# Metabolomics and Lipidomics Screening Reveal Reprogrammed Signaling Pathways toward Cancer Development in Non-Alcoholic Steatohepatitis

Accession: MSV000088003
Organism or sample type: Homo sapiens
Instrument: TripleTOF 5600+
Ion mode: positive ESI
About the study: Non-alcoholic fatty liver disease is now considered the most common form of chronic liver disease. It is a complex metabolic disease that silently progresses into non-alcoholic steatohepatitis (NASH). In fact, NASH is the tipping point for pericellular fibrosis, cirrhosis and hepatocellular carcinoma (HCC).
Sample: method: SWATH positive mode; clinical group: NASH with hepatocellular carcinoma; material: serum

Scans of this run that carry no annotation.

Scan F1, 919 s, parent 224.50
peakList = {67.053: 23, 77.038: 24, 83.082: 18, 91.054: 27, 93.068: 22, 111.113: 21, 119.083: 17, 121.065: 17, 129.069: 28, 131.085: 24, 133.099: 22, 149.020: 100, 158.023: 17, 159.063: 33, 165.052: 36, 177.051: 19, 177.124: 24, 179.060: 19, 185.122: 19, 203.139: 23, 205.156: 97, 206.160: 22, 207.155: 22, 214.252: 90, 215.257: 25, 217.107: 28, 220.184: 49, 222.108: 22}

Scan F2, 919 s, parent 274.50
peakList = {55.053: 3, 56.049: 2, 57.069: 3, 67.053: 2, 69.068: 3, 81.069: 3, 95.082: 3, 115.050: 2, 119.047: 3, 121.027: 4, 149.023: 100, 150.025: 12, 161.095: 3, 165.150: 2, 201.047: 4, 205.085: 5, 209.191: 2, 239.153: 2, 249.189: 3, 250.252: 11, 255.186: 4, 256.302: 27, 257.306: 6, 262.183: 3, 262.255: 10, 263.256: 2, 270.279: 2}

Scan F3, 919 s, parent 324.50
peakList = {98.983: 90, 112.893: 31, 114.891: 17, 133.090: 14, 135.117: 13, 174.991: 54, 176.990: 20, 240.231: 14, 251.002: 31, 252.994: 18, 263.199: 13, 277.210: 19, 279.233: 49, 282.269: 19, 297.246: 21, 304.296: 17, 305.185: 17, 307.246: 25, 311.183: 17, 312.326: 93, 313.190: 14, 313.333: 14, 314.344: 100, 315.349: 23, 317.114: 19, 318.270: 14, 320.256: 28, 322.203: 13}

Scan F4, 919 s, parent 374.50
peakList = {105.068: 100, 112.893: 16, 119.049: 40, 149.023: 55, 266.997: 18, 267.119: 23, 268.266: 23, 277.212: 16, 341.095: 22, 345.223: 21, 347.266: 16, 351.190: 60, 352.198: 24, 353.203: 63, 354.228: 66, 355.072: 31, 355.218: 20, 355.280: 17, 356.085: 15, 356.208: 18, 356.271: 18, 357.283: 36, 358.298: 35, 365.163: 17, 367.196: 41, 369.148: 16, 369.252: 30, 371.221: 17}

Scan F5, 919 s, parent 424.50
peakList = {105.070: 10, 119.048: 19, 121.063: 15, 149.023: 9, 184.073: 9, 185.115: 15, 267.123: 34, 355.263: 11, 357.274: 11, 374.273: 10, 387.181: 32, 388.179: 10, 391.279: 14, 401.134: 26, 402.144: 17, 409.159: 100, 409.276: 14, 410.166: 33, 411.159: 8, 413.151: 9, 413.270: 9, 414.288: 10, 416.308: 15, 417.241: 10, 417.322: 11, 418.209: 11, 419.230: 12, 421.240: 20}

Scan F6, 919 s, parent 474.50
peakList = {184.072: 100, 221.085: 9, 287.140: 23, 299.140: 28, 300.144: 9, 341.018: 27, 342.017: 8, 369.116: 8, 429.088: 23, 429.306: 14, 430.089: 9, 444.152: 10, 445.117: 35, 446.118: 11, 447.112: 8, 451.205: 8, 452.312: 11, 454.215: 8, 455.290: 9, 457.224: 8, 458.356: 7, 460.228: 10, 461.281: 7, 464.292: 11, 466.287: 9, 468.306: 73, 469.308: 25, 471.292: 10}

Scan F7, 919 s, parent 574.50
peakList = {280.262: 17, 296.092: 10, 297.125: 11, 355.069: 21, 509.263: 11, 551.203: 25, 551.311: 14, 552.217: 16, 553.291: 11, 553.345: 10, 555.331: 11, 556.394: 19, 557.311: 13, 559.300: 21, 559.456: 11, 561.317: 22, 563.335: 32, 564.331: 18, 565.351: 15, 566.231: 30, 566.376: 25, 567.169: 24, 567.239: 15, 568.158: 26, 569.202: 100, 570.204: 38, 571.300: 10, 572.221: 17}

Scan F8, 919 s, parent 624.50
peakList = {221.085: 17, 280.261: 43, 281.052: 20, 298.273: 27, 313.155: 24, 355.067: 94, 356.070: 20, 441.159: 17, 577.218: 25, 601.178: 22, 603.321: 22, 604.343: 18, 605.336: 25, 610.186: 100, 611.190: 62, 612.178: 47, 612.321: 18, 613.180: 20, 613.324: 25, 613.422: 20, 614.274: 26, 615.272: 41, 615.431: 23, 616.305: 18, 616.470: 23, 617.359: 18, 621.223: 46, 622.225: 27}

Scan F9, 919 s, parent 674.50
peakList = {280.264: 100, 281.268: 20, 298.274: 90, 299.277: 23, 429.093: 12, 480.135: 6, 481.142: 13, 651.232: 8, 651.367: 49, 652.201: 7, 652.363: 14, 653.375: 7, 655.218: 7, 655.338: 12, 656.328: 7, 657.340: 14, 659.287: 14, 661.498: 7, 662.379: 11, 663.395: 13, 664.421: 8, 665.260: 7, 667.243: 7, 667.382: 7, 668.213: 8, 669.236: 13, 670.479: 9, 671.416: 6}

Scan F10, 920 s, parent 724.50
peakList = {184.073: 47, 280.261: 85, 298.278: 69, 337.238: 48, 339.218: 36, 409.155: 85, 410.165: 36, 425.136: 75, 457.198: 38, 693.394: 48, 701.231: 41, 701.583: 36, 703.343: 51, 703.568: 38, 705.409: 56, 707.381: 100, 708.422: 45, 709.357: 36, 709.443: 59, 710.357: 44, 711.351: 44, 713.292: 49, 713.451: 44, 714.367: 38, 716.369: 36, 718.389: 40, 719.349: 84, 722.409: 57}

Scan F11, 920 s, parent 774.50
peakList = {280.266: 24, 298.270: 35, 409.167: 100, 410.158: 29, 425.132: 28, 740.384: 24, 751.427: 55, 755.374: 49, 756.421: 31, 758.211: 31, 758.275: 40, 758.387: 23, 758.862: 23, 759.256: 37, 760.248: 31, 761.229: 32, 761.375: 43, 763.420: 25, 764.291: 23, 765.440: 60, 766.383: 32, 767.374: 47, 768.490: 31, 769.497: 45, 770.403: 42, 770.536: 28, 771.447: 28, 772.369: 25}

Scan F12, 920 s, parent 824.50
peakList = {425.138: 100, 426.140: 19, 427.151: 16, 529.213: 19, 530.202: 12, 531.205: 12, 547.222: 41, 548.225: 17, 680.392: 13, 757.376: 12, 760.341: 12, 801.474: 17, 803.438: 24, 804.351: 12, 805.430: 17, 806.503: 17, 806.624: 19, 806.820: 15, 807.304: 17, 807.348: 13, 809.334: 17, 809.611: 13, 811.416: 14, 812.453: 17, 814.527: 17, 815.301: 18, 818.551: 15, 819.397: 14}
